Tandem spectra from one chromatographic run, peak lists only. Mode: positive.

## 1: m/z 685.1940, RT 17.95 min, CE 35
234.1593	5
251.1189	100
273.0843	27
413.2474	4
434.9122	7
522.9941	32

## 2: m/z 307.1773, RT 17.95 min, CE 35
114.1140	17
177.1018	13
247.1690	11
248.2260	8
265.2090	5
290.1628	100

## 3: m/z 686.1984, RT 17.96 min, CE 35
234.0831	7
251.0615	100
252.0748	39
273.0988	19
274.1036	18
434.8442	4
435.9556	6
522.9525	10
523.9828	32
557.0193	3

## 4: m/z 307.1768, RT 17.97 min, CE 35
114.0963	14
115.0942	9
177.0868	14
247.1671	11
248.1884	5
265.1523	5
290.1652	100

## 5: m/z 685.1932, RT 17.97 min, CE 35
233.9776	4
251.0705	100
273.0613	28
413.1918	4
435.0788	5
522.9872	30
555.9177	4

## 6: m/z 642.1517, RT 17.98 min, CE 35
273.0926	93
297.1968	5
315.1686	8
339.1561	5
381.1417	7
485.0521	5
503.0888	14
520.9927	100

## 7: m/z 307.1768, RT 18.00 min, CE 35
114.1525	15
115.1117	7
157.1314	3
177.0819	15
247.1530	12
248.2019	6
265.2852	6
290.1969	100

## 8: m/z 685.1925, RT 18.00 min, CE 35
234.1329	4
251.1111	100
273.1670	28
434.9685	7
522.9619	30

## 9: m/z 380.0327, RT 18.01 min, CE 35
311.9757	100

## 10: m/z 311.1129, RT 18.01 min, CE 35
182.1589	22
204.1115	15
245.0944	37
246.1540	33
247.0665	61
248.0798	18
269.0151	33
283.0183	100
284.1154	34
293.0111	28

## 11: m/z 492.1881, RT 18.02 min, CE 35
363.2207	5
474.1278	100
475.3837	3

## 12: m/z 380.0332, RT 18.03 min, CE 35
311.9629	100

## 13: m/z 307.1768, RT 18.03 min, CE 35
114.1348	16
115.1265	10
177.1314	14
247.1724	10
248.1964	5
265.1608	4
290.1871	100

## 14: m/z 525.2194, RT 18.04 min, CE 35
344.9570	32
361.3946	100
362.1351	41
363.1815	33
369.7993	26
375.2943	15
416.1561	98
489.2678	15
507.0357	71
511.1917	18

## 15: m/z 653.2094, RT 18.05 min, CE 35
315.2318	27
473.3972	27
489.2686	93
491.1376	49
571.6866	30
607.3578	31
609.4680	100
616.0325	35
617.1475	48
635.2845	75

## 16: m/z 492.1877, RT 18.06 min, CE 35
312.3713	4
474.0237	100
475.3119	4

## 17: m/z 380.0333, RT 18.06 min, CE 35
311.9808	100

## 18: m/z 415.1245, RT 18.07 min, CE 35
118.9887	17
147.1466	19
239.2723	32
252.8588	20
254.2892	20
305.1216	21
370.4330	29
396.3905	40
397.0817	100
406.4314	18

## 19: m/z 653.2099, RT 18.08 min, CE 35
219.0503	49
230.0928	31
489.2845	85
491.1657	86
525.6027	46
580.7986	36
607.3104	36
609.2346	75
635.3356	100
644.0211	31

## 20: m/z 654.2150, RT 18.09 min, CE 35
308.9934	19
327.3884	18
478.3627	18
492.2205	45
498.3048	16
550.2420	18
608.3063	35
610.1607	26
618.2060	25
636.3290	100

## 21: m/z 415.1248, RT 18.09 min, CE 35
147.1316	43
238.8552	66
281.3076	41
282.1345	38
305.2365	18
323.0822	78
369.3698	18
383.1938	31
396.2508	24
397.1280	100

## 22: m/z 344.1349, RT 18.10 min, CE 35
135.1118	6
171.1516	6
182.1386	6
276.0034	38
284.0751	9
298.1315	10
308.2424	48
326.2596	100
327.0574	43
335.3810	10

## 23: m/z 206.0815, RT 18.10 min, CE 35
89.0129	41
147.1433	59
162.0838	65
169.0174	39
176.9381	42
178.2133	100
179.1476	60
188.1517	85
191.1133	58
197.1025	93

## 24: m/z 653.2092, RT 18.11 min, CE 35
472.2159	7
489.2584	11
495.5261	8
538.2087	8
567.2354	9
571.2429	25
592.5633	7
609.3792	100
635.1183	23
635.9749	7

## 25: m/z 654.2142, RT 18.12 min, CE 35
330.0237	18
378.0746	17
442.3273	20
492.2127	66
522.3066	20
582.9241	17
608.3705	16
609.3600	20
610.2606	100
635.9854	23

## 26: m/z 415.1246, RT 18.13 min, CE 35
147.1920	71
266.1256	22
295.2900	33
296.3450	42
323.0585	100
358.2219	25
368.7087	24
387.1546	40
397.1273	85
404.2249	27

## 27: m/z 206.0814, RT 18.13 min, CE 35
136.9815	32
146.0353	36
147.1686	32
162.0497	47
168.9324	15
170.1850	15
178.1650	40
188.0959	100
188.8471	17
192.0294	24

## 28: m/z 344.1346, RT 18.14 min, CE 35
177.1242	10
238.7643	9
269.2105	15
298.1990	9
302.1517	7
308.2110	40
315.8919	14
326.2311	100
327.3045	22
329.1123	8

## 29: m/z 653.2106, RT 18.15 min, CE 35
412.3695	6
472.2630	23
473.3779	12
490.2483	8
521.3111	9
538.2084	10
567.1783	5
609.3218	100
634.6231	7
635.3389	8

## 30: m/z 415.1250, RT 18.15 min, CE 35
147.0937	65
239.0753	38
254.2006	41
323.0487	73
325.1022	41
369.2303	50
370.1770	30
371.1985	36
396.2927	34
397.1964	100

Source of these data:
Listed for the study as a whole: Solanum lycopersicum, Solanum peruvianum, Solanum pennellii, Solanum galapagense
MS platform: LTQ-FT (Thermo Fisher Scientific)
Sample: tissue: fruit; organism: Solanum pimpinellifolium; cultivar: LA1589
Study: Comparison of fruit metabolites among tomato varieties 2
